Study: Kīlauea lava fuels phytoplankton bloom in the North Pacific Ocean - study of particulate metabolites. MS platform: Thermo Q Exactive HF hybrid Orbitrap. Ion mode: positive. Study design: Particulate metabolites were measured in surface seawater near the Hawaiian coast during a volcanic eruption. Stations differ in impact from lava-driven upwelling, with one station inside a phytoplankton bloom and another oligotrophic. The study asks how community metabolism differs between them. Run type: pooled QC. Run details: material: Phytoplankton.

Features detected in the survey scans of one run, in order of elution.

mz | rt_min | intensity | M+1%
312.931 | 0.61 | 3.5e6 | 34
95.546 | 0.61 | 3.5e6 | -
332.604 | 0.61 | 3.4e6 | 71
224.460 | 0.61 | 3.4e6 | -
195.040 | 0.61 | 3.4e6 | 36
183.514 | 0.61 | 3.3e6 | -
306.459 | 0.61 | 3.1e6 | -
197.006 | 0.61 | 2.8e6 | -
257.498 | 0.61 | 2.8e6 | -
250.473 | 0.61 | 2.7e6 | -
156.011 | 0.61 | 2.7e6 | -
226.475 | 0.61 | 2.6e6 | -
331.938 | 0.61 | 2.6e6 | 97
160.498 | 0.61 | 2.5e6 | -
234.464 | 0.61 | 2.5e6 | -
116.002 | 0.61 | 2.4e6 | -
223.986 | 0.61 | 2.4e6 | -
293.434 | 0.61 | 2.3e6 | -
484.375 | 0.61 | 2.3e6 | 48
326.454 | 0.61 | 2.3e6 | -
295.462 | 0.61 | 2.3e6 | -
302.452 | 0.61 | 2.3e6 | -
134.499 | 0.61 | 2.3e6 | -
252.962 | 0.61 | 2.2e6 | -
235.494 | 0.61 | 2.2e6 | -
291.960 | 0.61 | 2.2e6 | -
223.488 | 0.61 | 2.1e6 | -
243.483 | 0.61 | 2.1e6 | -
290.944 | 0.61 | 2.1e6 | -
333.444 | 0.61 | 2.0e6 | -
129.981 | 0.61 | 2.0e6 | -
337.264 | 0.61 | 2.0e6 | -
216.471 | 0.61 | 1.9e6 | -
445.392 | 0.61 | 1.9e6 | -
431.936 | 0.61 | 1.9e6 | -
294.464 | 0.61 | 1.8e6 | 57
99.532 | 0.61 | 1.8e6 | -
185.498 | 0.61 | 1.8e6 | -
176.524 | 0.61 | 1.8e6 | -
167.488 | 0.61 | 1.8e6 | -
292.960 | 0.61 | 1.8e6 | -
503.870 | 0.61 | 1.8e6 | -
366.926 | 0.61 | 1.8e6 | 51
378.434 | 0.61 | 1.7e6 | -
324.932 | 0.61 | 1.7e6 | -
285.445 | 0.61 | 1.7e6 | -
140.503 | 0.61 | 1.7e6 | -
221.971 | 0.61 | 1.7e6 | -
165.508 | 0.61 | 1.6e6 | -
225.459 | 0.61 | 1.5e6 | -
131.996 | 0.61 | 1.5e6 | -
112.987 | 0.61 | 1.5e6 | -
447.913 | 0.61 | 1.5e6 | -
131.498 | 0.61 | 1.5e6 | -
313.930 | 0.61 | 1.5e6 | -
438.403 | 0.61 | 1.5e6 | -
258.497 | 0.61 | 1.5e6 | -
238.982 | 0.61 | 1.5e6 | -
304.468 | 0.61 | 1.4e6 | -
165.016 | 0.61 | 1.4e6 | -
294.433 | 0.61 | 1.4e6 | -
114.498 | 0.61 | 1.4e6 | -
211.479 | 0.61 | 1.4e6 | -
232.449 | 0.61 | 1.4e6 | -
314.977 | 0.61 | 1.3e6 | -
231.975 | 0.61 | 1.3e6 | -
102.528 | 0.61 | 1.3e6 | -
139.985 | 0.61 | 1.3e6 | -
319.464 | 0.61 | 1.3e6 | -
287.966 | 0.61 | 1.3e6 | -
242.977 | 0.61 | 1.2e6 | -
311.999 | 0.61 | 1.2e6 | -
408.920 | 0.61 | 1.2e6 | -
301.423 | 0.61 | 1.2e6 | -
185.005 | 0.61 | 1.2e6 | -
368.399 | 0.61 | 1.2e6 | -
156.997 | 0.61 | 1.2e6 | -
285.946 | 0.61 | 1.2e6 | -
302.439 | 0.61 | 1.1e6 | -
319.447 | 0.61 | 1.1e6 | -
121.992 | 0.61 | 1.1e6 | -
120.976 | 0.61 | 1.1e6 | -
188.062 | 0.61 | 1.1e6 | -
148.990 | 0.61 | 1.0e6 | -
433.933 | 0.61 | 9.7e5 | -
198.005 | 0.61 | 9.6e5 | -
178.015 | 0.61 | 8.5e5 | -
196.039 | 0.61 | 8.4e5 | -
327.976 | 0.61 | 8.1e5 | -
92.523 | 0.61 | 7.7e5 | -
202.997 | 0.62 | 5.4e7 | 11
171.008 | 0.62 | 2.5e7 | 15
244.024 | 0.62 | 1.8e7 | 14
159.500 | 0.62 | 1.5e7 | 11
172.024 | 0.62 | 1.2e7 | 33
218.975 | 0.62 | 1.1e7 | -
183.532 | 0.62 | 9.0e6 | -
147.992 | 0.62 | 7.6e6 | -
233.466 | 0.62 | 6.3e6 | 32
160.516 | 0.62 | 5.8e6 | -
